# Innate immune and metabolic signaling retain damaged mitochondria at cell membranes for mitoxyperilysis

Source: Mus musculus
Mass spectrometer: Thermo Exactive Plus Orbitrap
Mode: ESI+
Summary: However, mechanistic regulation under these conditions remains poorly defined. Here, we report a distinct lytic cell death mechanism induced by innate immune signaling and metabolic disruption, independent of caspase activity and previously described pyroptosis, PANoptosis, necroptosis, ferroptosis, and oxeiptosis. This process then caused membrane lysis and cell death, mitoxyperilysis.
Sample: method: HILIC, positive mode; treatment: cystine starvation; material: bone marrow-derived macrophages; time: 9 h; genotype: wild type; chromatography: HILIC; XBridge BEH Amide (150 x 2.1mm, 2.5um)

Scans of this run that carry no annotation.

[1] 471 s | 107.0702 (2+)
63.0442 = 32 / 66.0340 = 999 / 79.0541 = 82
89.0597 = 490 / 91.0541 = 88 / 95.0491 = 25
105.0698 = 29 / 107.0729 = 57 / 119.0602 = 22

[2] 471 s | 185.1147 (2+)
58.0654 = 91 / 70.0652 = 101 / 72.0808 = 999
74.0963 = 35 / 86.0964 = 243 / 96.0807 = 51
98.0964 = 147 / 100.1120 = 73 / 114.0914 = 239
114.1278 = 71 / 124.1121 = 38 / 126.1277 = 41
140.1070 = 73 / 141.1386 = 185 / 142.1227 = 108
167.1542 = 32 / 168.1380 = 56 / 185.1149 = 726

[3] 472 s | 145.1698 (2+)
57.0702 = 37 / 58.0654 = 456 / 62.9292 = 144
72.0808 = 70 / 86.0600 = 25 / 89.0597 = 48
100.1120 = 807 / 103.9554 = 37 / 121.9661 = 999
128.1433 = 41 / 145.1699 = 153

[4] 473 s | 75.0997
58.0289 = 7 / 75.0998 = 999

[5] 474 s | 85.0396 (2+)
85.0396 = 999 / 85.0760 = 34

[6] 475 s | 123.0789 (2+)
78.0338 = 34 / 80.0494 = 383 / 82.0525 = 999
96.0444 = 93 / 106.0287 = 36 / 123.0788 = 59

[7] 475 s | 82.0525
50.0695 = 65 / 54.0341 = 170 / 55.0375 = 695
67.0292 = 101 / 82.0525 = 999

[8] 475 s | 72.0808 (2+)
55.0420 = 7 / 55.0546 = 21 / 57.0576 = 6
72.0808 = 999

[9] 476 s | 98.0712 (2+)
54.0342 = 96 / 55.0546 = 107 / 56.0498 = 528
57.0450 = 129 / 68.0496 = 50 / 69.0574 = 139
70.0652 = 999 / 71.0856 = 36 / 79.0542 = 130
81.0447 = 349 / 81.0699 = 253 / 83.0729 = 32
98.0713 = 596

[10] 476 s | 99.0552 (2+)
56.0498 = 170 / 57.0450 = 224 / 57.0531 = 92
58.0290 = 253 / 58.0528 = 36 / 58.0653 = 30
70.0607 = 32 / 70.0652 = 144 / 71.0492 = 31
71.0604 = 87 / 71.0685 = 204 / 72.0444 = 213
80.0575 = 40 / 81.0698 = 34 / 82.0481 = 82
82.0651 = 69 / 82.0733 = 84 / 99.0553 = 999

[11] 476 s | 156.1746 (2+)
55.0545 = 22 / 58.0654 = 999 / 69.0700 = 24
83.0491 = 79 / 156.1747 = 542

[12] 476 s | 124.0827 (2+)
68.0495 = 103 / 79.0542 = 177 / 80.0494 = 104
81.0528 = 247 / 81.0699 = 340 / 82.0526 = 276
83.0240 = 155 / 83.0559 = 462 / 83.0603 = 999
96.0807 = 166

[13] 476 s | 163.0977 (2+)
54.0342 = 999 / 55.0546 = 123 / 57.0702 = 254
81.0447 = 617 / 89.0597 = 251 / 101.0961 = 55
107.0494 = 22 / 107.0702 = 64 / 122.0713 = 564
123.0790 = 24 / 136.0870 = 50 / 163.0978 = 245

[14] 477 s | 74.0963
74.0964 = 999

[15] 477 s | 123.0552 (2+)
78.0338 = 7 / 80.0494 = 94 / 82.0525 = 141
96.0444 = 20 / 106.0286 = 6 / 123.0552 = 999

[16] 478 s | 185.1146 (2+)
58.0654 = 77 / 70.0652 = 121 / 72.0808 = 999
74.0964 = 58 / 86.0964 = 206 / 96.0808 = 55
98.0964 = 133 / 100.1120 = 71 / 114.0914 = 228
114.1277 = 78 / 126.1278 = 32 / 140.1070 = 71
141.1386 = 176 / 142.1227 = 127 / 167.1543 = 45
168.1385 = 57 / 185.1149 = 854

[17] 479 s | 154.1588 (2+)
58.0654 = 175 / 67.0543 = 13 / 69.0699 = 13
70.0651 = 11 / 72.0444 = 31 / 72.0808 = 475
84.0808 = 11 / 98.0963 = 11 / 109.1011 = 14
110.0963 = 14 / 111.0916 = 10 / 112.1120 = 271
125.1199 = 26 / 126.0775 = 12 / 126.1278 = 11
136.0755 = 10 / 154.1590 = 999

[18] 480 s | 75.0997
58.0290 = 8 / 75.0998 = 999

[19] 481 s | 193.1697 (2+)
70.0652 = 28 / 72.0807 = 37 / 108.0808 = 58
122.0964 = 92 / 136.1123 = 29 / 148.1121 = 95
150.1278 = 999 / 152.1434 = 999 / 176.1435 = 27
193.1700 = 369

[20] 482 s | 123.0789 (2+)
80.0494 = 999 / 82.0525 = 922 / 96.0444 = 234
106.0287 = 82

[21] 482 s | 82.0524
54.0341 = 315 / 55.0375 = 733 / 65.0492 = 67
82.0525 = 999

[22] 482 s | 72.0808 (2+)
55.0420 = 11 / 55.0546 = 17 / 72.0808 = 999

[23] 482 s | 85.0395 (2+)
57.0450 = 5 / 68.0495 = 18 / 85.0396 = 999
91.6228 = 5

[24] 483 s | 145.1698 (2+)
57.0702 = 33 / 58.0654 = 580 / 62.9292 = 98
72.0808 = 66 / 86.0600 = 32 / 89.0596 = 35
100.1120 = 999 / 103.9554 = 33 / 121.9661 = 664
128.1433 = 46 / 145.1699 = 191

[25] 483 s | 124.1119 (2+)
73.8245 = 86 / 79.0542 = 129 / 81.0529 = 150
81.0699 = 257 / 82.0526 = 180 / 83.0239 = 101
83.0560 = 286 / 83.0603 = 648 / 95.0728 = 82
96.0807 = 105 / 124.1121 = 999

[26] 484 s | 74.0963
74.0964 = 999

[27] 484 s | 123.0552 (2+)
78.0338 = 6 / 80.0494 = 97 / 82.0525 = 186
96.0443 = 22 / 106.0287 = 10 / 123.0552 = 999

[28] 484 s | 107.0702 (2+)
63.0442 = 37 / 66.0340 = 999 / 68.5850 = 20
79.0542 = 147 / 80.0494 = 27 / 89.0597 = 676
91.0542 = 134 / 91.6222 = 24 / 98.0241 = 23
104.6563 = 21 / 105.0697 = 27 / 119.0602 = 34

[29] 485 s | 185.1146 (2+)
58.0654 = 74 / 70.0652 = 102 / 72.0808 = 999
74.0964 = 81 / 86.0964 = 222 / 96.0808 = 43
98.0965 = 119 / 100.1120 = 87 / 114.0913 = 178
114.1277 = 76 / 116.1069 = 25 / 126.1275 = 44
140.1070 = 44 / 141.1387 = 218 / 142.1227 = 79
167.1544 = 48 / 168.1384 = 50 / 185.1149 = 993

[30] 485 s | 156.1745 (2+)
55.0545 = 23 / 58.0654 = 999 / 69.0699 = 25
83.0490 = 83 / 156.1746 = 571

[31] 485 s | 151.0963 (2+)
69.0449 = 108 / 81.0699 = 54 / 89.0597 = 999
94.0651 = 29 / 95.0854 = 52 / 107.0854 = 50
108.0808 = 60 / 109.0648 = 26 / 109.1012 = 48
110.0713 = 79 / 111.0792 = 50 / 122.0966 = 51
123.0804 = 72 / 123.0997 = 75 / 124.1122 = 28
136.1076 = 177 / 136.1122 = 112 / 151.0981 = 141

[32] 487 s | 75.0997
75.0553 = 12 / 75.0998 = 999

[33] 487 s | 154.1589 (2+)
58.0654 = 164 / 67.0544 = 10 / 69.0699 = 12
70.0652 = 12 / 72.0444 = 31 / 72.0808 = 481
84.0808 = 10 / 109.1012 = 14 / 110.0964 = 13
111.0915 = 12 / 112.1120 = 257 / 125.1198 = 25
126.1278 = 13 / 136.0759 = 10 / 154.1590 = 999

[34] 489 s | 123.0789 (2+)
78.0338 = 69 / 80.0494 = 999 / 82.0525 = 474
96.0443 = 225 / 106.0287 = 93

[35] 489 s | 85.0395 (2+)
68.0495 = 11 / 85.0396 = 999

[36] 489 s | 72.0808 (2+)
55.0419 = 6 / 55.0546 = 16 / 57.0576 = 6
72.0808 = 999

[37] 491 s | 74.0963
74.0964 = 999

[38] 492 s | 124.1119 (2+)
53.6403 = 14 / 55.0545 = 27 / 56.0498 = 17
68.0495 = 32 / 79.0542 = 111 / 80.0494 = 71
81.0528 = 185 / 81.0699 = 196 / 82.0650 = 56
83.0603 = 30 / 94.0651 = 27 / 95.0729 = 52
96.0807 = 72 / 97.0476 = 14 / 109.0886 = 26
122.0962 = 14 / 124.1121 = 999 / 133.9425 = 14

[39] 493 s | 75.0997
58.0290 = 6 / 75.0998 = 999

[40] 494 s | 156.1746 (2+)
55.0545 = 25 / 58.0654 = 999 / 69.0699 = 26
83.0491 = 86 / 156.1747 = 762

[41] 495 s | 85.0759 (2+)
58.0654 = 68 / 68.0496 = 141 / 85.0760 = 999

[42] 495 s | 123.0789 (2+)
78.0338 = 72 / 80.0494 = 999 / 82.0525 = 547
96.0443 = 227 / 106.0287 = 88

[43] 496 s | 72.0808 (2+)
55.0546 = 18 / 57.0576 = 6 / 72.0808 = 999

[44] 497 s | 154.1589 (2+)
58.0654 = 176 / 67.0544 = 11 / 69.0700 = 11
72.0443 = 10 / 72.0808 = 458 / 84.0808 = 10
109.1011 = 17 / 110.0964 = 11 / 112.1121 = 238
125.1199 = 19 / 136.0757 = 13 / 154.1590 = 999

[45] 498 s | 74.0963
74.0964 = 999

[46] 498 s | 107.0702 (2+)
51.4918 = 31 / 58.1337 = 25 / 58.8009 = 33
63.0443 = 77 / 64.2434 = 31 / 66.0340 = 562
75.8648 = 30 / 76.7175 = 30 / 79.0542 = 164
89.0597 = 999 / 91.0543 = 135 / 122.7976 = 32

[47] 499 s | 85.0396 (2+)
58.0654 = 8 / 68.0496 = 16 / 85.0396 = 999

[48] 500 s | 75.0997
58.0290 = 7 / 75.0998 = 999

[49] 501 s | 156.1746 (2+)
55.0545 = 24 / 58.0654 = 859 / 69.0700 = 32
83.0491 = 65 / 156.1747 = 999

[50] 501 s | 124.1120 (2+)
56.0497 = 28 / 68.0495 = 41 / 79.0542 = 97
80.0494 = 63 / 81.0528 = 196 / 81.0699 = 211
82.0525 = 33 / 82.0651 = 52 / 83.0239 = 27
83.0559 = 58 / 83.0603 = 139 / 94.0651 = 41
95.0729 = 54 / 96.0807 = 91 / 97.0478 = 42
107.0855 = 38 / 122.0965 = 34 / 124.1120 = 999

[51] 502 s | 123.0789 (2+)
78.0338 = 67 / 80.0494 = 999 / 82.0525 = 307
96.0443 = 226 / 106.0287 = 102

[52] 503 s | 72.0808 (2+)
55.0546 = 21 / 57.0576 = 8 / 72.0808 = 999

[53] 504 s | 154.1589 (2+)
58.0654 = 170 / 67.0543 = 9 / 69.0700 = 11
72.0445 = 10 / 72.0808 = 411 / 84.0808 = 10
96.0807 = 8 / 109.1012 = 13 / 110.0964 = 13
111.0916 = 12 / 112.1121 = 228 / 125.1199 = 24
126.0775 = 10 / 126.1277 = 13 / 136.0758 = 23
154.1590 = 999

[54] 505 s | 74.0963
74.0964 = 999

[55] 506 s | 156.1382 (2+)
55.0545 = 30 / 58.0654 = 999 / 69.0700 = 50
83.0491 = 71 / 156.1384 = 287

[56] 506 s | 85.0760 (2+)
50.1130 = 19 / 51.5136 = 19 / 51.6486 = 15
51.6572 = 20 / 53.9236 = 22 / 54.1446 = 20
54.3287 = 19 / 55.9202 = 22 / 58.0654 = 87
58.9913 = 19 / 64.9906 = 18 / 67.0543 = 26
68.0496 = 97 / 69.0627 = 19 / 70.4852 = 19
76.4338 = 23 / 85.0760 = 999 / 87.5929 = 23

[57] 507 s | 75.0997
75.0553 = 9 / 75.0998 = 999

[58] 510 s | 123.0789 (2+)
78.0338 = 78 / 80.0494 = 999 / 82.0525 = 230
96.0443 = 243 / 106.0287 = 81

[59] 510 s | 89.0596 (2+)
50.0393 = 19 / 58.0290 = 212 / 64.8755 = 27
71.0686 = 65 / 72.0444 = 221 / 72.0808 = 257
89.0597 = 999

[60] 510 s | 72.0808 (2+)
55.0419 = 6 / 55.0546 = 23 / 57.0576 = 10
72.0808 = 999

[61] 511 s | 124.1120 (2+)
55.0546 = 31 / 56.0498 = 32 / 68.0496 = 46
79.0542 = 90 / 80.0495 = 63 / 81.0528 = 188
81.0699 = 194 / 82.0651 = 46 / 83.0240 = 31
83.0560 = 55 / 83.0603 = 108 / 94.0651 = 39
95.0730 = 45 / 96.0807 = 107 / 97.0478 = 38
107.0855 = 33 / 122.0965 = 40 / 124.1121 = 999

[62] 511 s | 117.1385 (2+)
55.0545 = 30 / 58.0654 = 709 / 72.0444 = 53
72.0808 = 477 / 73.0841 = 193 / 75.0553 = 36
100.0757 = 63 / 100.1120 = 999 / 117.1386 = 333

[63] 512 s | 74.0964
74.0964 = 999

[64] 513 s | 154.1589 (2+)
56.0498 = 9 / 58.0654 = 154 / 67.0544 = 9
69.0700 = 9 / 72.0445 = 11 / 72.0808 = 403
84.0808 = 10 / 109.1012 = 17 / 110.0965 = 10
111.0918 = 9 / 112.1121 = 221 / 125.1199 = 18
126.0776 = 9 / 126.1276 = 10 / 136.0758 = 27
154.1590 = 999

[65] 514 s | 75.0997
58.0290 = 5 / 75.0998 = 999

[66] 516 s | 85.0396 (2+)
58.0654 = 18 / 67.0543 = 6 / 68.0496 = 26
85.0396 = 999

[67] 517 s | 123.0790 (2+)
80.0495 = 999 / 82.0525 = 549 / 96.0444 = 261
106.0288 = 87 / 123.0802 = 104

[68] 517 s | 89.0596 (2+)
50.0978 = 23 / 51.7177 = 27 / 53.2500 = 25
57.0337 = 24 / 58.0290 = 254 / 58.3263 = 25
63.9611 = 24 / 67.1568 = 27 / 69.4361 = 29
71.0685 = 50 / 72.0444 = 121 / 72.0808 = 305
76.0305 = 25 / 81.0303 = 27 / 85.2055 = 28
89.0597 = 999

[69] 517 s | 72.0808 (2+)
55.0546 = 23 / 57.0576 = 7 / 72.0808 = 999

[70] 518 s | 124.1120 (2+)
55.0546 = 27 / 56.0498 = 31 / 68.0496 = 49
70.0652 = 18 / 79.0542 = 108 / 80.0494 = 20
81.0529 = 30 / 81.0699 = 213 / 82.0651 = 50
83.0559 = 28 / 83.0603 = 78 / 94.0651 = 47
95.0729 = 71 / 96.0808 = 104 / 107.0855 = 41
109.0887 = 25 / 122.0965 = 45 / 124.1121 = 999

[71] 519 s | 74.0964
74.0964 = 999

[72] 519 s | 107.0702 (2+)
51.2144 = 24 / 57.1634 = 25 / 63.0442 = 47
63.4803 = 25 / 63.8245 = 24 / 68.1270 = 26
70.9633 = 23 / 72.4340 = 27 / 76.9985 = 28
78.3190 = 29 / 79.0543 = 35 / 79.4929 = 27
80.7992 = 31 / 89.0597 = 999 / 91.0542 = 51
91.0656 = 30 / 94.7993 = 25 / 98.1491 = 24

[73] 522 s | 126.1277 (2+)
55.0546 = 26 / 56.0498 = 51 / 58.0654 = 11
67.0544 = 8 / 69.0700 = 8 / 70.0652 = 17
71.0856 = 9 / 72.0808 = 29 / 81.0699 = 26
82.0651 = 24 / 83.0855 = 6 / 84.0808 = 51
85.0759 = 7 / 96.0807 = 12 / 97.0886 = 41
98.0964 = 35 / 109.0761 = 13 / 126.1278 = 999

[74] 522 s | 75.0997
75.0553 = 10 / 75.0998 = 999
